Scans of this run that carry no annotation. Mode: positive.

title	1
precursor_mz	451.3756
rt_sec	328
Mass	Rel. Int. [%]
59.0630	17
195.0326	11
352.3621	100
390.9809	19
391.3132	8
391.3237	13
409.3422	18
421.3104	8
434.3596	14
451.3754	7

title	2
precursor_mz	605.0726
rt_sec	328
Mass	Rel. Int. [%]
217.0179	100
411.0480	93
487.3793	3
605.0787	15

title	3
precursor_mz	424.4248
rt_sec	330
Mass	Rel. Int. [%]
59.0634	100
133.0869	13
149.0216	10
162.9497	29
239.1485	13
250.2508	14
355.2543	52
364.2549	91
364.7607	25
424.4267	33

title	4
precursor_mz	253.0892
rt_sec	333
Mass	Rel. Int. [%]
59.0632	36
88.9377	3
114.9519	2
116.9685	66
134.9783	5
152.9891	3
195.0363	100
253.0894	13

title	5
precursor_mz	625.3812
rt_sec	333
Mass	Rel. Int. [%]
116.9665	10
195.0354	100
237.0825	8
431.3569	6
625.3839	40

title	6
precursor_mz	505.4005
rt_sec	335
Mass	Rel. Int. [%]
59.0626	87
209.0702	2
371.0535	3
505.3993	100

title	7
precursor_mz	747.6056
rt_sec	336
Mass	Rel. Int. [%]
184.0737	48
301.0695	2
469.3645	2
671.5544	2
689.5522	69
729.6022	6
747.5974	100

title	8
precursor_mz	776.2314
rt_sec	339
Mass	Rel. Int. [%]
184.0726	24
281.0516	17
355.0695	45
371.1025	38
429.0867	23
445.1168	20
593.4507	73
717.4474	84
730.5358	26
776.2326	100

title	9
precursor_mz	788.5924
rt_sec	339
Mass	Rel. Int. [%]
184.0733	17
730.5355	100
788.5901	17

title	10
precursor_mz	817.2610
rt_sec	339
Mass	Rel. Int. [%]
59.0624	11
179.1066	9
184.0713	11
219.1723	21
470.2189	8
688.3854	6
730.5384	51
759.5623	25
800.5377	10
817.2545	100

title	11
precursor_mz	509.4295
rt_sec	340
Mass	Rel. Int. [%]
59.0640	53
195.0298	11
195.0603	13
263.2564	12
265.1765	19
390.9814	12
409.3358	12
448.9949	13
451.3800	54
509.4258	100

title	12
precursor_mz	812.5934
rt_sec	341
Mass	Rel. Int. [%]
184.0729	17
627.5270	2
752.5182	3
754.5370	100
812.5859	37

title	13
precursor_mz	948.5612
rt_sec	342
Mass	Rel. Int. [%]
184.0738	11
752.5186	2
753.5261	2
754.5366	100
888.4255	3
948.5596	23

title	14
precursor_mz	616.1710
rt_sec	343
Mass	Rel. Int. [%]
498.1384	10
498.1620	25
557.1382	43
557.1660	100
557.3885	73
581.4375	29
581.4712	18
599.4860	11
614.2063	22

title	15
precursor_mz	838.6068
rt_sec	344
Mass	Rel. Int. [%]
184.0733	14
780.5542	100
806.4988	2
838.6003	24

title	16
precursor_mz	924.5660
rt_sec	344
Mass	Rel. Int. [%]
184.0733	11
730.5381	100
924.5668	25

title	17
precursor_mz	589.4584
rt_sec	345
Mass	Rel. Int. [%]
59.0637	18
195.0349	7
201.0453	5
429.3739	19
447.3765	4
526.4268	7
533.3466	9
554.4229	7
572.4291	32
589.4587	100

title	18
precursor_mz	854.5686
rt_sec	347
Mass	Rel. Int. [%]
184.0732	14
577.5187	55
794.5001	2
837.5477	8
854.5649	100

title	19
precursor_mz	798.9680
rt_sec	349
Mass	Rel. Int. [%]
125.0003	11
184.0742	100
217.0170	93
217.0419	9
411.0391	59
411.0537	78
496.3297	36
605.0545	27
780.5243	28
780.5548	37

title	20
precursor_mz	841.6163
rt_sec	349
Mass	Rel. Int. [%]
184.0735	15
581.5218	4
581.5426	12
779.5231	3
780.5519	3
781.5537	4
782.5167	3
782.5562	7
782.5914	8
783.5643	100

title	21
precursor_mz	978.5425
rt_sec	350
Mass	Rel. Int. [%]
116.9703	9
184.0683	7
195.0366	100
780.5271	19
782.5799	8
783.5661	8
784.5394	17
784.5905	59
926.5287	5
978.5533	29

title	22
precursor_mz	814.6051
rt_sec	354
Mass	Rel. Int. [%]
184.0736	15
756.5532	100
814.6052	17

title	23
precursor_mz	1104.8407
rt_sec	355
Mass	Rel. Int. [%]
184.0735	23
666.4848	17
703.5750	100
704.5782	45
725.5581	100
726.5575	41
780.5492	12
781.5476	8
802.5365	16
1104.8341	64

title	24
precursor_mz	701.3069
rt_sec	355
Mass	Rel. Int. [%]
184.0744	100
184.0977	3
541.4567	10

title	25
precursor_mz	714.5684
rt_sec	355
Mass	Rel. Int. [%]
184.0728	48
502.5060	2
542.4907	27
573.4857	62
666.4855	45
703.5757	100
704.5804	8

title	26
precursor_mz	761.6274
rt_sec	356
Mass	Rel. Int. [%]
184.0739	30
703.5739	100
761.6181	16

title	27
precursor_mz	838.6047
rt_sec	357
Mass	Rel. Int. [%]
184.0736	13
780.5521	100
838.6060	16

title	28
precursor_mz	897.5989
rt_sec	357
Mass	Rel. Int. [%]
184.0734	19
703.5738	100
897.6001	18

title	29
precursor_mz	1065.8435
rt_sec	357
Mass	Rel. Int. [%]
184.0734	12
542.4965	5
666.4509	5
666.4773	7
685.5751	6
703.5717	100
704.5751	6
725.5532	59
783.5880	8
1065.8536	10

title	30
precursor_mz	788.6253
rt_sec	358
Mass	Rel. Int. [%]
184.0737	23
599.5112	1
603.5361	11
605.5170	1
647.5065	13
728.5311	2
730.5375	5
770.6174	1
782.5715	3
788.6251	100

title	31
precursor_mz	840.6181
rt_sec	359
Mass	Rel. Int. [%]
184.0739	13
782.5681	100
840.6231	13

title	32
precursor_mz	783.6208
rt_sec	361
Mass	Rel. Int. [%]
86.0982	3
125.0005	6
184.0742	100
185.0769	36
521.3455	2
781.0612	12

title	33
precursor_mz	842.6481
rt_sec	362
Mass	Rel. Int. [%]
184.0735	10
185.0772	2
783.5707	13
784.5764	100

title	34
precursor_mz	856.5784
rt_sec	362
Mass	Rel. Int. [%]
184.0730	16
756.5317	1
756.5587	2
757.5560	14
812.5136	2
856.5823	100

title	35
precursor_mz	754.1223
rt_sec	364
Mass	Rel. Int. [%]
184.0723	54
549.4933	32
570.5128	44
571.4674	75
692.5057	27
694.5079	74
695.4586	100
695.4995	32
729.6019	34
751.5693	68

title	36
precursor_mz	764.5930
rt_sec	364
Mass	Rel. Int. [%]
184.0738	23
337.2745	9
623.5048	100
706.5391	84

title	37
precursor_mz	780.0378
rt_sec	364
Mass	Rel. Int. [%]
146.9819	4
184.0741	100
596.4762	29
597.4738	5
719.4486	3
720.4684	29
721.4670	11
751.5721	3
778.0734	6
780.0278	6

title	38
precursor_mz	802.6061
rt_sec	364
Mass	Rel. Int. [%]
184.0737	23
219.1758	14
220.1788	6
597.4901	3
619.4703	35
743.4585	37
744.5525	100
785.5302	3

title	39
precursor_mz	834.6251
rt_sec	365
Mass	Rel. Int. [%]
184.0732	100
185.0765	12
207.9987	9
627.5270	5
649.5149	14
689.4987	91
721.4794	5
747.4962	6
776.5770	50
788.5730	5

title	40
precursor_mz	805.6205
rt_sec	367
Mass	Rel. Int. [%]
146.9817	7
184.0733	24
600.5078	15
621.4854	12
622.4869	81
745.4780	11
746.4794	100
782.5666	4

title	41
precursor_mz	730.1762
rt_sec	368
Mass	Rel. Int. [%]
125.0007	3
184.0737	100
185.0768	10
712.5879	2
727.5745	3

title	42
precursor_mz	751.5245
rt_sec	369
Mass	Rel. Int. [%]
476.3016	5
476.3207	14
478.3302	16
504.3365	5
528.5126	6
549.4916	4
568.5045	73
692.5021	100
711.4166	3
749.1830	12

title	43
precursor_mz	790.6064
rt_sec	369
Mass	Rel. Int. [%]
184.0741	17
369.3485	3
732.5522	100
790.6028	14

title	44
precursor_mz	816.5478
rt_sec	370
Mass	Rel. Int. [%]
184.0729	62
633.4874	10
757.4800	7
758.5645	100
804.5454	15
806.5684	67
807.5718	81
808.5809	90
809.5425	7
809.5901	35

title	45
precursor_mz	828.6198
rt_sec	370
Mass	Rel. Int. [%]
146.9819	3
184.0740	5
623.4999	11
645.4844	86
769.4777	100
770.5687	24
825.8914	4

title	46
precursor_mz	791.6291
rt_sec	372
Mass	Rel. Int. [%]
184.0742	17
185.0768	3
732.5517	9
733.5569	100

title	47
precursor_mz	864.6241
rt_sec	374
Mass	Rel. Int. [%]
184.0740	12
806.5668	100
864.6155	19

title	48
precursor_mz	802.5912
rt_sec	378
Mass	Rel. Int. [%]
125.0008	2
184.0739	21
219.1776	2
478.3210	2
478.3460	2
479.3303	3
496.3396	2
758.5667	4
782.5676	13
802.5875	100

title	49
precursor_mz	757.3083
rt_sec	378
Mass	Rel. Int. [%]
124.9982	3
184.0737	100
185.0753	17
186.0812	2

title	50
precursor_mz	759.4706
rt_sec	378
Mass	Rel. Int. [%]
86.0976	5
125.0004	11
184.0731	100
184.8530	7
184.9625	7
185.0753	36
496.3370	4
497.3410	6
576.5052	4
757.1403	22

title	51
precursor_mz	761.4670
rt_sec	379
Mass	Rel. Int. [%]
125.0001	4
184.0739	100
185.0768	50
186.0782	38
187.0807	6
759.1377	8

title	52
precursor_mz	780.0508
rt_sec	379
Mass	Rel. Int. [%]
146.9809	2
184.0734	55
185.0768	8
575.5006	5
597.4814	24
721.4717	29
758.5696	69
759.5712	100
760.5715	49

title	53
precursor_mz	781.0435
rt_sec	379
Mass	Rel. Int. [%]
146.9811	17
184.0727	47
575.5107	27
597.4796	100
598.4843	44
721.4755	77
722.4801	59
758.5668	31
759.5707	19
760.5696	36

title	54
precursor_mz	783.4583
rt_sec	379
Mass	Rel. Int. [%]
86.0981	2
125.0001	6
184.0739	100
185.0764	38
497.3429	2
781.0681	12

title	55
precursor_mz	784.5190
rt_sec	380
Mass	Rel. Int. [%]
124.9999	3
184.0737	100
185.0766	34
186.0782	14
782.0667	7

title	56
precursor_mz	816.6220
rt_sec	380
Mass	Rel. Int. [%]
184.0738	15
758.5681	100
816.6198	14

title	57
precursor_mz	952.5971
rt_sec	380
Mass	Rel. Int. [%]
184.0739	10
758.5684	100
952.5984	22

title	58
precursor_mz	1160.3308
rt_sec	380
Mass	Rel. Int. [%]
184.0737	14
721.4791	9
745.4773	8
758.5657	83
759.5825	11
780.5481	100
781.5411	13
782.5695	30
804.5534	57
1160.3429	47

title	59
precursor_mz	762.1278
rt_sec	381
Mass	Rel. Int. [%]
86.0976	2
125.0003	4
184.0734	100
185.0764	41
186.0778	31
187.0803	5

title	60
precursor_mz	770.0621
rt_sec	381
Mass	Rel. Int. [%]
184.0730	12
579.5318	17
580.5367	100
581.5393	34
721.4759	5
722.4803	3
752.5491	5
758.5670	24
759.5656	23
770.0597	3

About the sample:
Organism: Homo sapiens
Run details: time: baseline before first ECT; clinical group: treatment-resistant depression; method: QTOF positive mode; material: blood plasma; treatment: electroconvulsive therapy
Project: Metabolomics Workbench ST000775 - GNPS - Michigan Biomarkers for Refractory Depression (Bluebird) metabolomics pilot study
